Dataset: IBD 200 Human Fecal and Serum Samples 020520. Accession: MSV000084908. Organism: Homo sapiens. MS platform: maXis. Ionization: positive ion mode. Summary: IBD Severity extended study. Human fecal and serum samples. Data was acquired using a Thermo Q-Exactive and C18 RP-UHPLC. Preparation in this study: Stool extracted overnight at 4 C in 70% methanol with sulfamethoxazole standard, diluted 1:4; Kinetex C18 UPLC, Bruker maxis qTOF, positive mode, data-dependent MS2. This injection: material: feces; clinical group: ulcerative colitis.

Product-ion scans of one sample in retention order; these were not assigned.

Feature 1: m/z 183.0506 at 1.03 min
#mz	INTENSITY
56.942	10
97.968	100
98.966	6
113.963	17
116.971	6
118.940	8
126.028	6
128.939	11
141.959	13
183.051	8

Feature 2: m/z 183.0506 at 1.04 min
#mz	INTENSITY
55.934	8
56.942	8
95.970	8
97.968	100
100.932	14
113.963	27
116.972	6
118.941	14
126.032	8
141.957	5

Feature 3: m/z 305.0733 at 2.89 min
#mz	INTENSITY
144.043	26
172.039	100
173.046	9
187.087	17
190.049	21
203.000	13
215.080	21
221.013	12
239.018	17
305.076	34

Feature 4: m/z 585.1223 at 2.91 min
#mz	INTENSITY
203.000	13
221.012	100
222.015	9
239.023	75
240.024	8
257.032	51
312.040	7
403.070	66
404.071	8
421.078	10

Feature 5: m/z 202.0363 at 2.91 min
#mz	INTENSITY
79.044	6
91.053	6
105.042	9
106.044	6
123.043	100
151.008	7
160.990	15
179.001	8
184.992	12
197.013	9

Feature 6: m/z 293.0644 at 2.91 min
#mz	INTENSITY
123.043	100
137.060	15
160.989	16
172.030	12
181.034	11
203.000	12
221.011	44
239.021	13
257.030	11
258.043	8

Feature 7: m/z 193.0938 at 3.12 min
#mz	INTENSITY
79.054	9
104.048	6
107.049	34
131.061	8
132.068	21
133.075	44
145.074	16
146.081	7
147.091	100
148.095	14

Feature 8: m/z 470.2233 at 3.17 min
#mz	INTENSITY
123.043	14
165.054	12
222.112	100
223.117	6
236.128	10
310.215	4

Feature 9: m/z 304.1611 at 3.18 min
#mz	INTENSITY
132.078	12
159.091	9
184.972	100
185.977	11

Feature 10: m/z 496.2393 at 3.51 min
#mz	INTENSITY
149.058	21
161.061	19
175.040	38
191.036	10
325.104	14
351.091	16
408.145	100
409.147	23
478.226	10
496.242	87

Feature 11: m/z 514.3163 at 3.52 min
#mz	INTENSITY
70.065	9
86.095	18
187.107	100
187.146	15
197.129	19
215.136	11
222.113	14
263.085	8
266.111	7
296.167	6

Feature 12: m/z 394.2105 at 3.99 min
#mz	INTENSITY
121.098	5
124.076	21
125.078	3
136.112	5
138.090	9
179.094	5
180.102	100
181.104	12
350.965	4
375.205	4

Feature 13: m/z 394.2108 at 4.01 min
#mz	INTENSITY
120.080	5
124.076	37
134.095	4
180.101	100
181.105	13
303.171	6

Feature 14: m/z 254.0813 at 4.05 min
#mz	INTENSITY
106.065	33
109.052	18
138.036	100
139.043	35
153.024	24
166.031	31
167.038	20
170.026	39
184.043	52
212.037	92

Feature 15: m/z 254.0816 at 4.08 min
#mz	INTENSITY
106.065	36
109.052	18
122.017	17
138.037	92
139.044	30
151.062	17
166.031	29
170.028	32
184.042	58
212.037	100

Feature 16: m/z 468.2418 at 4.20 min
#mz	INTENSITY
120.080	6
180.101	6
239.153	5
285.158	33
286.165	15
343.161	20
344.173	100
345.138	6
345.178	33
468.245	7

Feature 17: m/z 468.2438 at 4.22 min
#mz	INTENSITY
110.070	4
156.074	6
157.078	3
285.163	17
286.164	4
343.167	7
344.173	100
345.176	20
466.234	5
466.292	3

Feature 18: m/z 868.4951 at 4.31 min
#mz	INTENSITY
747.254	100

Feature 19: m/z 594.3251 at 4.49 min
#mz	INTENSITY
343.165	100
344.169	62
345.171	27
466.232	13
467.241	10
468.243	5
469.254	5
591.315	17
592.317	10

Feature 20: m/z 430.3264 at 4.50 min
#mz	INTENSITY
100.076	9
124.077	6
128.070	33
156.098	5
161.134	5
166.124	5
255.209	10
273.219	11
395.291	4
430.330	100

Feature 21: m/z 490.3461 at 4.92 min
#mz	INTENSITY
161.095	14
161.132	22
255.210	20
273.218	57
383.294	47
412.320	32
430.331	100
431.332	27
472.341	22
490.353	28

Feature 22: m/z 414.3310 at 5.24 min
#mz	INTENSITY
119.087	9
121.101	11
133.100	14
147.120	16
157.103	12
253.194	18
271.206	29
396.326	40
397.329	14
414.337	100

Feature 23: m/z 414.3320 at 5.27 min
#mz	INTENSITY
121.101	13
133.101	9
145.101	9
157.100	17
159.116	12
175.111	9
253.195	31
271.205	22
396.325	28
414.336	100

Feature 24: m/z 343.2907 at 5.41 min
#mz	INTENSITY
85.101	5
95.085	11
109.099	8
123.081	7
183.173	8
240.230	100
241.235	16

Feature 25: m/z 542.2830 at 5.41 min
#mz	INTENSITY
107.083	5
144.010	5
162.112	100
163.114	11
237.108	5
285.201	5
293.169	5
370.878	5
381.191	14
483.209	8

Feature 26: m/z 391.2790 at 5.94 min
#mz	INTENSITY
107.085	23
119.085	24
133.100	23
145.101	100
149.132	28
159.117	27
199.149	34
213.164	29
215.180	22
309.257	59

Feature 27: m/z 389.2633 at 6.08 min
#mz	INTENSITY
105.070	29
107.085	21
145.101	44
147.116	100
157.100	22
159.117	25
199.148	24
213.163	24
325.252	61
353.248	22

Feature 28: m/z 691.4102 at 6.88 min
#mz	INTENSITY
123.040	8
251.123	6
257.151	89
258.155	11
259.161	6
275.158	16
357.204	100
358.205	18
359.206	12
689.437	6

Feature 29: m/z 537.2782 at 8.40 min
#mz	INTENSITY
123.041	12
235.137	10
237.107	10
436.257	10
437.268	32
508.243	14
509.293	100
510.291	36
522.264	18
523.273	11

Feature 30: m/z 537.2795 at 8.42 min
#mz	INTENSITY
145.085	7
193.083	6
293.138	6
437.272	15
493.226	5
509.290	32
510.291	18
522.273	5
523.258	6
537.286	100

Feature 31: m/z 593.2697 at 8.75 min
#mz	INTENSITY
90.976	5
184.889	4
197.076	4
237.108	4
253.143	4
460.212	3
533.256	24
534.264	9
564.238	4
593.278	100

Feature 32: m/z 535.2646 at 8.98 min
#mz	INTENSITY
123.042	11
179.074	3
184.892	4
237.108	5
355.069	4
435.269	5
507.280	13
517.261	5
533.456	4
535.272	100

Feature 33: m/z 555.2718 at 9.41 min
#mz	INTENSITY
90.977	38
123.042	100
137.057	31
163.075	30
184.892	32
216.921	33
226.951	33
237.111	43
295.152	32
553.262	47

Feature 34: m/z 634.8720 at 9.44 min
#mz	INTENSITY
181.082	4
226.955	5
279.154	4
295.153	4
323.145	4
631.324	4
632.465	4
633.150	100
633.323	3

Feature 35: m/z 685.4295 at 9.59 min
#mz	INTENSITY
123.042	12
137.057	10
181.079	6
205.080	6
209.078	12
216.922	8
226.952	9
311.140	10
325.161	7
685.438	100

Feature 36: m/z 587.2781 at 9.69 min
#mz	INTENSITY
123.039	14
184.890	10
209.075	7
216.923	10
237.106	8
299.138	100
300.143	19
301.157	53
302.157	19
585.446	10

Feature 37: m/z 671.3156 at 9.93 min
#mz	INTENSITY
83.087	8
114.091	8
123.040	8
128.106	9
137.057	9
237.109	15
303.306	15
321.314	23
338.342	100
669.346	9

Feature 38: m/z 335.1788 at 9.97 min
#mz	INTENSITY
69.069	58
83.086	100
95.085	57
97.102	49
100.076	35
107.084	51
111.080	43
114.091	43
121.100	38
135.117	36

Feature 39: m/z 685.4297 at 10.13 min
#mz	INTENSITY
123.041	19
179.102	10
181.084	13
197.078	8
216.921	11
218.921	7
226.952	15
268.126	8
311.145	7
685.436	100

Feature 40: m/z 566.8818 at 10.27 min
#mz	INTENSITY
90.977	17
123.043	11
137.055	17
158.961	15
216.923	9
226.951	100
279.118	11
294.938	9
311.149	9
565.309	10

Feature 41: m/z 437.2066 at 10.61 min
#mz	INTENSITY
80.948	30
121.062	43
123.041	100
137.057	42
179.069	36
184.889	57
193.084	30
209.080	41
237.109	53
435.224	38

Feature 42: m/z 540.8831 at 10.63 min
#mz	INTENSITY
123.043	21
181.081	11
193.084	9
200.951	100
237.109	12
251.125	11
295.153	10
307.151	11
336.925	22
539.281	32

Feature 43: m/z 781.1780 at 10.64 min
#mz	INTENSITY
123.042	13
137.057	10
195.102	8
200.953	11
216.922	13
226.953	30
267.129	7
333.123	8
351.171	11
781.188	100

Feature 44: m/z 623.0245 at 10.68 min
#mz	INTENSITY
123.042	25
132.985	17
158.964	44
216.923	37
226.951	48
455.990	18
477.998	21
540.009	66
558.017	34
623.033	100

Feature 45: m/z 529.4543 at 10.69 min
#mz	INTENSITY
90.976	25
158.962	31
190.922	10
197.076	11
200.950	15
209.078	9
226.954	15
237.108	10
283.115	9
529.458	100

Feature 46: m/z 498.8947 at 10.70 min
#mz	INTENSITY
90.976	16
121.063	9
123.038	15
158.964	40
179.066	14
226.951	100
237.111	10
253.105	13
367.172	10
497.239	25

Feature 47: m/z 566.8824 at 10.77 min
#mz	INTENSITY
80.948	7
123.043	8
158.964	17
216.924	10
226.952	100
237.108	9
294.937	9
323.147	6
362.927	16
565.334	6

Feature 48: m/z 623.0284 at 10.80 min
#mz	INTENSITY
158.962	23
200.954	23
216.921	22
218.919	18
226.950	56
307.154	19
475.993	20
477.987	23
540.009	76
623.032	100

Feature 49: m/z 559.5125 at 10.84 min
#mz	INTENSITY
80.949	7
90.976	8
123.039	8
137.057	7
158.963	20
177.089	5
216.922	20
218.920	7
226.950	17
559.516	100

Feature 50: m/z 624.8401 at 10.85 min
#mz	INTENSITY
123.040	4
158.965	4
216.917	5
226.950	11
351.180	3
475.998	3
477.992	5
540.008	10
622.030	100
623.036	14

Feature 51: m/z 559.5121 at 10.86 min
#mz	INTENSITY
90.977	18
123.043	8
158.965	27
179.068	6
209.081	6
216.920	8
218.919	8
226.952	29
557.495	9
559.516	100

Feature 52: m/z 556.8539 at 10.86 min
#mz	INTENSITY
90.977	53
123.044	55
158.963	100
177.085	34
197.080	46
209.078	40
216.924	81
218.922	46
226.951	81
251.126	36

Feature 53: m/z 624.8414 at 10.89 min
#mz	INTENSITY
123.040	5
158.963	6
216.923	8
218.920	5
226.952	16
477.990	6
540.010	13
558.013	4
622.030	100
623.035	19

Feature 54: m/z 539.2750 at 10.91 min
#mz	INTENSITY
64.979	15
200.952	100
221.114	12
237.111	18
267.122	12
281.293	12
282.278	58
283.273	12
311.293	13
537.253	26

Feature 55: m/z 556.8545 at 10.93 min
#mz	INTENSITY
83.061	30
90.977	68
123.041	70
158.964	73
197.083	29
209.081	30
216.920	79
226.951	100
237.109	68
253.106	39

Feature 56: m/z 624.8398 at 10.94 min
#mz	INTENSITY
123.042	5
158.964	8
218.921	6
226.952	14
267.120	4
477.994	6
540.005	8
558.022	7
622.030	100
623.033	22

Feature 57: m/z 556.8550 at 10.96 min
#mz	INTENSITY
90.977	18
123.041	39
158.964	48
179.068	30
195.099	19
197.077	35
216.923	100
226.951	64
237.108	43
251.123	27

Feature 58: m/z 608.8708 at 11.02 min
#mz	INTENSITY
64.978	16
123.042	8
158.964	10
163.071	10
200.952	100
205.083	8
211.093	13
226.954	20
237.108	12
336.930	10

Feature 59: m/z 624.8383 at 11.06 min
#mz	INTENSITY
90.977	6
158.964	8
193.079	4
216.921	11
226.951	9
477.988	4
540.006	9
558.026	4
622.029	100
623.033	19

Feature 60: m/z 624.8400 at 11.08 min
#mz	INTENSITY
90.977	7
123.044	5
158.962	9
200.954	4
216.923	9
226.949	16
477.989	5
540.002	10
622.029	100
623.032	17

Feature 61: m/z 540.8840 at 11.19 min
#mz	INTENSITY
123.041	20
181.081	10
195.101	14
197.077	10
200.951	100
226.950	20
237.109	20
336.930	32
409.222	12
539.282	45

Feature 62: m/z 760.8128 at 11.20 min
#mz	INTENSITY
90.978	10
158.964	9
181.083	15
200.955	14
216.923	40
218.921	17
226.951	100
352.895	20
362.924	23
420.884	23

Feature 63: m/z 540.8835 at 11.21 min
#mz	INTENSITY
195.101	16
197.078	8
200.952	100
216.925	12
226.950	10
237.107	14
253.139	9
295.150	14
336.925	25
539.281	19

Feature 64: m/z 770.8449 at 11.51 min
#mz	INTENSITY
90.975	11
137.058	10
158.961	21
200.952	13
216.923	14
226.952	100
237.109	12
335.180	11
362.923	30
430.911	27

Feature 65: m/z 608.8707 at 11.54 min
#mz	INTENSITY
64.977	11
90.977	9
123.042	12
158.962	10
179.068	9
200.952	100
221.111	8
226.951	26
336.925	21
379.176	8

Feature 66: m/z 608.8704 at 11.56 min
#mz	INTENSITY
64.978	12
123.040	18
158.963	12
200.952	100
226.951	15
237.112	7
239.087	7
293.139	7
309.167	8
336.929	11

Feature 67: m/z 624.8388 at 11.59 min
#mz	INTENSITY
90.978	6
158.964	11
181.084	4
216.920	13
226.953	21
477.988	5
540.008	13
558.014	7
622.029	100
623.031	13

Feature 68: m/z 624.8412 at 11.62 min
#mz	INTENSITY
158.965	9
200.951	8
216.921	11
218.918	5
226.951	16
323.147	4
477.990	5
540.002	16
622.029	100
623.031	23

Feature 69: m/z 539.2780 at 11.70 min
#mz	INTENSITY
64.977	24
90.979	11
123.043	33
200.951	100
208.900	11
237.108	21
279.118	15
311.300	18
537.262	18
537.383	11

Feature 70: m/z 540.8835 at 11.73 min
#mz	INTENSITY
90.975	12
123.041	15
137.058	9
193.083	12
197.076	9
200.953	100
209.076	9
237.112	14
256.260	10
539.288	11

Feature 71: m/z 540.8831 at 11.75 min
#mz	INTENSITY
158.966	10
181.083	12
197.076	9
200.951	100
226.953	14
253.142	10
311.144	9
311.299	10
336.925	18
538.278	9

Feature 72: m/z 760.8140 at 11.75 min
#mz	INTENSITY
123.041	16
216.923	48
226.953	100
294.938	13
345.163	11
352.898	41
354.886	12
362.928	13
420.887	18
430.919	10

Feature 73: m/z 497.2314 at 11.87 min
#mz	INTENSITY
90.977	95
123.039	18
124.046	12
158.963	100
181.081	12
193.080	13
195.100	11
226.951	77
237.107	11
251.127	15

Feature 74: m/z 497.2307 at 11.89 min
#mz	INTENSITY
90.976	53
123.042	30
132.987	7
158.964	100
181.083	10
193.086	13
197.078	7
209.077	7
226.951	35
267.120	8

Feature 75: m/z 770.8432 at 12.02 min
#mz	INTENSITY
158.963	15
195.102	10
200.949	9
216.924	9
226.952	100
267.121	9
362.930	16
430.913	13
767.461	11
767.731	9

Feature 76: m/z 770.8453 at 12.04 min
#mz	INTENSITY
90.977	15
123.039	9
137.058	9
158.964	12
216.919	11
226.953	100
294.941	14
298.981	10
362.928	36
430.918	23

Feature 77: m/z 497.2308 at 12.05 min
#mz	INTENSITY
90.976	44
123.041	15
158.964	100
193.081	13
209.079	14
226.952	72
237.112	10
251.128	10
253.103	11
365.157	9

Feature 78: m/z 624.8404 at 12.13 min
#mz	INTENSITY
80.948	3
123.040	3
158.963	8
200.953	6
216.921	12
226.951	17
237.111	4
540.011	9
622.029	100
623.035	18

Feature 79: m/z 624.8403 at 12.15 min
#mz	INTENSITY
90.976	5
158.964	8
200.951	5
216.922	8
226.950	11
352.895	4
540.005	12
558.019	4
622.028	100
623.030	21

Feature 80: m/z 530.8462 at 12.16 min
#mz	INTENSITY
90.979	12
123.041	10
158.964	14
190.923	19
193.080	10
200.952	51
226.950	100
237.110	12
326.999	10
529.271	9

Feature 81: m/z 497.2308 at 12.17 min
#mz	INTENSITY
90.976	100
123.040	15
158.964	76
181.084	25
193.081	13
226.951	89
235.132	9
237.110	20
253.139	8
267.120	9

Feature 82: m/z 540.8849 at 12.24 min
#mz	INTENSITY
123.040	8
181.080	10
193.083	9
195.099	10
200.952	100
226.951	15
237.109	8
336.932	25
538.271	7
539.280	18

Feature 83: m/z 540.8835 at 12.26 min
#mz	INTENSITY
64.977	9
181.084	7
193.085	7
200.952	100
226.949	10
237.111	7
277.141	6
295.151	11
336.926	23
539.282	17

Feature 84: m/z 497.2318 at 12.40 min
#mz	INTENSITY
90.976	80
123.042	16
158.964	100
181.083	10
226.952	91
237.109	10
238.114	9
251.122	12
277.137	8
495.259	9

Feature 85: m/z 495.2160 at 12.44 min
#mz	INTENSITY
90.976	60
121.063	15
123.042	15
158.964	100
181.085	16
223.094	12
226.950	31
235.132	11
237.109	23
493.230	15

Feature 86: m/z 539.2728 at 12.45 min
#mz	INTENSITY
200.952	100
209.080	11
223.093	10
251.128	14
256.266	12
284.294	11
293.136	11
295.147	10
311.293	11
537.259	13

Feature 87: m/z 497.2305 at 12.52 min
#mz	INTENSITY
90.976	86
123.042	15
138.063	9
158.963	100
179.067	12
193.084	17
223.093	9
226.952	36
235.132	18
237.108	9

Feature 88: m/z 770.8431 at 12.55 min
#mz	INTENSITY
90.977	12
158.964	8
216.921	8
226.951	100
237.106	8
251.126	9
294.937	18
362.924	38
397.187	8
430.908	31

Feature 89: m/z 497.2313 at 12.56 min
#mz	INTENSITY
80.947	10
90.977	68
123.040	24
158.964	100
195.099	12
197.077	19
221.115	10
226.952	49
237.109	14
495.249	10

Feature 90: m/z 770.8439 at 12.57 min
#mz	INTENSITY
137.055	7
158.965	16
195.098	6
200.953	11
226.952	100
294.938	14
295.152	6
336.923	7
362.928	30
767.689	7

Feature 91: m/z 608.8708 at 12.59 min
#mz	INTENSITY
90.976	6
123.042	13
158.966	7
163.072	11
200.952	100
201.952	6
226.950	16
237.108	8
277.138	7
336.925	14

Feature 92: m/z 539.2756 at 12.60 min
#mz	INTENSITY
64.977	11
123.042	18
200.951	100
216.920	11
223.093	13
226.951	15
256.264	25
311.299	14
537.263	14
539.280	12

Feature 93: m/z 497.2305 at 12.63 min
#mz	INTENSITY
90.976	59
123.041	15
158.964	100
179.068	7
226.953	29
237.110	7
249.112	6
251.124	7
253.103	7
295.150	7

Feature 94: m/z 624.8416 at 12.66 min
#mz	INTENSITY
90.976	7
123.041	6
137.057	5
158.965	13
216.924	14
218.921	6
226.952	21
540.004	11
622.031	100
623.029	12

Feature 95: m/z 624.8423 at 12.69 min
#mz	INTENSITY
90.977	4
158.963	9
216.923	11
226.951	16
267.120	3
352.898	4
477.999	3
540.003	8
622.030	100
623.038	19

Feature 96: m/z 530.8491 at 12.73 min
#mz	INTENSITY
90.976	57
123.042	38
137.057	18
158.964	86
190.924	14
191.030	15
197.079	17
200.952	100
226.951	97
267.119	16

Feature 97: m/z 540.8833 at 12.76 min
#mz	INTENSITY
90.977	9
123.041	18
137.053	7
158.963	13
181.081	10
193.082	10
200.952	100
207.770	7
237.111	10
336.928	8

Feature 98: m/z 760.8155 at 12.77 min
#mz	INTENSITY
200.949	15
216.923	51
218.913	12
226.951	100
294.939	8
352.895	13
354.892	16
362.936	12
420.885	24
430.907	10

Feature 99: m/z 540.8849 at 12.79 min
#mz	INTENSITY
64.978	24
123.042	24
179.068	9
181.082	16
193.089	12
200.952	100
205.046	12
256.264	15
539.280	12
539.323	9

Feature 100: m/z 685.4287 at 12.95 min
#mz	INTENSITY
137.055	4
158.963	16
181.086	5
200.952	6
216.923	26
226.952	13
253.105	4
267.120	4
683.623	12
685.435	100
